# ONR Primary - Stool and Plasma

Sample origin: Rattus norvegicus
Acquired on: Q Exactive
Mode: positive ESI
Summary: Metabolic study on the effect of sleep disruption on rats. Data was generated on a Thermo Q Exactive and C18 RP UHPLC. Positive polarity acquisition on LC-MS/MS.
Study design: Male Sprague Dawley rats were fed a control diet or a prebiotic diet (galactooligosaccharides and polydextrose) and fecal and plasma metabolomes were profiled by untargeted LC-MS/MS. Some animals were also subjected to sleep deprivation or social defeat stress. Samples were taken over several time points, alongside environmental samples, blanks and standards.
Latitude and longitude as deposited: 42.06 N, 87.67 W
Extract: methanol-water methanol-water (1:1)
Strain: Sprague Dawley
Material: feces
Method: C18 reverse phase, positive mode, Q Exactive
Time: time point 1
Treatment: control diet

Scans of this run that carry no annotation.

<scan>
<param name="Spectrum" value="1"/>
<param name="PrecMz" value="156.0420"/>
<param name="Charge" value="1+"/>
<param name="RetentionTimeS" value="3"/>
<mz>156.042 113.964 72.938 131.974 90.948 74.097 130.063 115.964 108.958 132.975 114.965 74.938 133.974 132.959</mz>
<intensity>100 61 45 38 18 16 10 6 5 3 3 3 2 2</intensity>
</scan>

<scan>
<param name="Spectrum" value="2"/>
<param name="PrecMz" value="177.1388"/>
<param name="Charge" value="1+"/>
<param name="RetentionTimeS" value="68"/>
<mz>177.139 119.049 172.953 136.076 120.081 84.081 128.950 56.966 132.081 149.060 145.029 71.050 146.961 134.060</mz>
<intensity>100 15 14 11 9 9 8 8 8 7 7 7 7 6</intensity>
</scan>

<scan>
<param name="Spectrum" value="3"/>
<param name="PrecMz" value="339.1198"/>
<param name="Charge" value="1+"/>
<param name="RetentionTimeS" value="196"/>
<mz>339.120 84.081 86.097 75.027 70.066 116.071 120.080 181.097 144.080 136.113 321.217 180.101 95.049 138.013</mz>
<intensity>100 18 17 16 14 8 7 7 6 6 6 5 5 5</intensity>
</scan>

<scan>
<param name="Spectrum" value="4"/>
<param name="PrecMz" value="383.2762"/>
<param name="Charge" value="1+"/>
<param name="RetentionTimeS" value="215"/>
<mz>383.277 70.066 84.081 86.097 140.071 309.088 337.083 168.214 134.058 257.186 180.103 116.071 178.928</mz>
<intensity>100 20 17 12 11 11 10 9 8 8 7 7 7</intensity>
</scan>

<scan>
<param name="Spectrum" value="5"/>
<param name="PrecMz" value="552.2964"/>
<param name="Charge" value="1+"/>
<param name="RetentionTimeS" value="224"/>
<mz>552.296 86.097 70.066 140.068 84.081 116.071 446.760 84.045 218.278 531.042 129.101</mz>
<intensity>100 13 10 8 7 7 5 4 4 4 4</intensity>
</scan>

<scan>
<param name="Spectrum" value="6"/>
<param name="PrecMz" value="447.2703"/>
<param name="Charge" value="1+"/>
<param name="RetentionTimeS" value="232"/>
<mz>447.272 86.097 84.081 116.071 211.144 266.214 120.842 145.101 120.081 197.132 70.066 72.082 184.157 431.288</mz>
<intensity>100 11 10 7 5 5 4 4 4 4 4 4 4 4</intensity>
</scan>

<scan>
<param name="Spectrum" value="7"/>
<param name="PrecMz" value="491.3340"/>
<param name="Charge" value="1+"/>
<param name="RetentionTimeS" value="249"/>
<mz>491.333 70.066 84.081 120.065 305.181 145.102 86.097 121.101 334.046 284.057 115.107 70.043</mz>
<intensity>100 10 10 9 8 8 8 7 7 7 6 5</intensity>
</scan>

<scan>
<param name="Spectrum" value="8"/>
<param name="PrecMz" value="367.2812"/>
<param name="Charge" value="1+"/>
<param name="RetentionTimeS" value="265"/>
<mz>367.282 349.218 251.114 95.086 321.224 268.180 159.116 70.066 183.053 306.695 57.039</mz>
<intensity>100 11 8 8 6 6 6 5 5 4 4</intensity>
</scan>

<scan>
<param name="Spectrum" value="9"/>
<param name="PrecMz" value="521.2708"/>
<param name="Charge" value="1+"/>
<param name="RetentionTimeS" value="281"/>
<mz>95.086 119.086 86.097 161.133 107.086 109.102 91.054 133.101 147.117 196.106 122.028 173.134 150.059 409.377</mz>
<intensity>100 93 88 83 76 76 71 70 67 67 62 62 61 60</intensity>
</scan>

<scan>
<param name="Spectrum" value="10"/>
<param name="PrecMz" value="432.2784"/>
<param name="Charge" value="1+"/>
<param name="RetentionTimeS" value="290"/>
<mz>432.278 134.027 161.132 121.101 81.071 147.116 95.086 414.307 88.022 105.070 133.101 109.101 163.147 179.143</mz>
<intensity>100 21 16 16 14 14 14 12 10 10 9 9 8 8</intensity>
</scan>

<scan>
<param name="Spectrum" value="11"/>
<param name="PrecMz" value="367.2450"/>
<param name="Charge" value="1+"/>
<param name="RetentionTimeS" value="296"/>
<mz>367.244 171.117 72.081 159.117 81.070 285.188 135.117 69.071 173.132 211.147 123.044</mz>
<intensity>100 19 17 9 8 8 7 7 7 7 6</intensity>
</scan>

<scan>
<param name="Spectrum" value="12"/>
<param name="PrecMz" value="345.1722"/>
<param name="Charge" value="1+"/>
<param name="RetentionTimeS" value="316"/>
<mz>345.171 56.966 135.117 327.163 313.107 222.082 151.132 159.116 167.170 200.835 86.097</mz>
<intensity>100 24 12 12 12 10 10 9 9 8 7</intensity>
</scan>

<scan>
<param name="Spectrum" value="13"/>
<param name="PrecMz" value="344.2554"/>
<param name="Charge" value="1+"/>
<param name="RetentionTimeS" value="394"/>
<mz>344.258 146.985</mz>
<intensity>100 3</intensity>
</scan>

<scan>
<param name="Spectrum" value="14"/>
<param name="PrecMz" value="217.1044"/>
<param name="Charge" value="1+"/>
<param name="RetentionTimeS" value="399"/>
<mz>217.104 147.117 109.102 121.101 95.086 161.132 135.116 157.026 133.101 81.070 107.086 144.132 80.049</mz>
<intensity>100 11 10 8 8 7 6 6 6 6 5 4 4</intensity>
</scan>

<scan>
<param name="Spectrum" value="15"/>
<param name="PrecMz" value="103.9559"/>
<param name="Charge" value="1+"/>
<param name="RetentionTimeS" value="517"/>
<mz>62.930 58.066 80.060</mz>
<intensity>100 39 3</intensity>
</scan>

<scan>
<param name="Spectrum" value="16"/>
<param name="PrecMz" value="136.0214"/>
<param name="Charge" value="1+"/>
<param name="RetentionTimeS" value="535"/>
<mz>136.022 109.076 95.061 107.086 133.066 94.900 119.085 90.948 91.054 55.935 93.071</mz>
<intensity>100 6 4 3 3 3 2 2 2 2 2</intensity>
</scan>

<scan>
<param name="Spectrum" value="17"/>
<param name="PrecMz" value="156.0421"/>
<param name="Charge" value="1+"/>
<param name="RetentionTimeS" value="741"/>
<mz>113.964 156.042 72.938 131.974 90.948 74.097 115.964 108.959 130.063 114.967 133.975 132.975 149.985 73.938</mz>
<intensity>100 84 67 62 24 13 13 9 9 7 7 7 3 3</intensity>
</scan>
